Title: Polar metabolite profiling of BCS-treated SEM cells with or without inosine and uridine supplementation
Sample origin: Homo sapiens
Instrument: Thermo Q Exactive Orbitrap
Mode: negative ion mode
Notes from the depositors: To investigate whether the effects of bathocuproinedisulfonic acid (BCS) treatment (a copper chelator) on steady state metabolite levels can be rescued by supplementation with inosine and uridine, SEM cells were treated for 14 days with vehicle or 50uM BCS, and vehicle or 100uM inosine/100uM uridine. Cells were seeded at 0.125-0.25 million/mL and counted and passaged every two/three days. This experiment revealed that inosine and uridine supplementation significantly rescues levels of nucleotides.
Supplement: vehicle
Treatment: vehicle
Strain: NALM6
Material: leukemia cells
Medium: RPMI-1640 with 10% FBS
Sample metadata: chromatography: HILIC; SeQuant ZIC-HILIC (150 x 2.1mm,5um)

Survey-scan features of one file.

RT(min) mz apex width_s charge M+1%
9.55 326.188 1.5e5 34 - -
9.57 423.078 3.4e5 49 - -
9.57 400.045 2.4e5 15 - -
9.57 285.025 1.6e5 20 - -
9.57 377.072 1.5e5 27 - -
9.57 199.171 1.4e5 29 - -
9.57 383.065 1.3e5 16 - -
9.57 189.041 1.1e5 21 - -
9.57 188.021 1.1e5 10 - -
9.57 304.991 1.1e5 10 - -
9.57 162.021 8.8e4 12 - -
9.57 261.109 8.1e4 8 - -
9.57 185.113 7.7e4 10 - -
9.59 453.993 1.4e5 9 - -
9.59 438.982 1.3e5 13 - -
9.59 246.975 1.2e5 9 - -
9.59 406.999 1.1e5 6 - -
9.61 469.061 2.0e5 9 - -
9.61 260.992 1.6e5 29 - -
9.61 276.987 1.2e5 21 - -
9.61 531.083 1.2e5 15 - -
9.61 363.056 1.1e5 19 - -
9.61 367.069 1.0e5 7 - -
9.61 135.058 8.8e4 8 - -
9.63 201.005 1.6e6 22 1 11
9.63 100.040 6.9e5 39 - -
9.65 381.048 1.4e6 24 - -
9.65 103.004 1.1e6 16 - -
9.65 288.996 3.3e5 15 - -
9.65 437.074 1.8e5 23 - -
9.65 223.025 1.7e5 16 - -
9.65 334.047 1.6e5 23 - -
9.65 148.995 1.2e5 21 - -
9.65 302.052 1.1e5 23 - -
9.65 349.041 1.0e5 7 - -
9.67 245.971 1.1e6 32 - -
9.67 259.022 8.9e5 22 1 12
9.67 88.988 6.8e5 29 - -
9.67 307.007 2.7e5 19 - -
9.67 279.036 2.5e5 20 - -
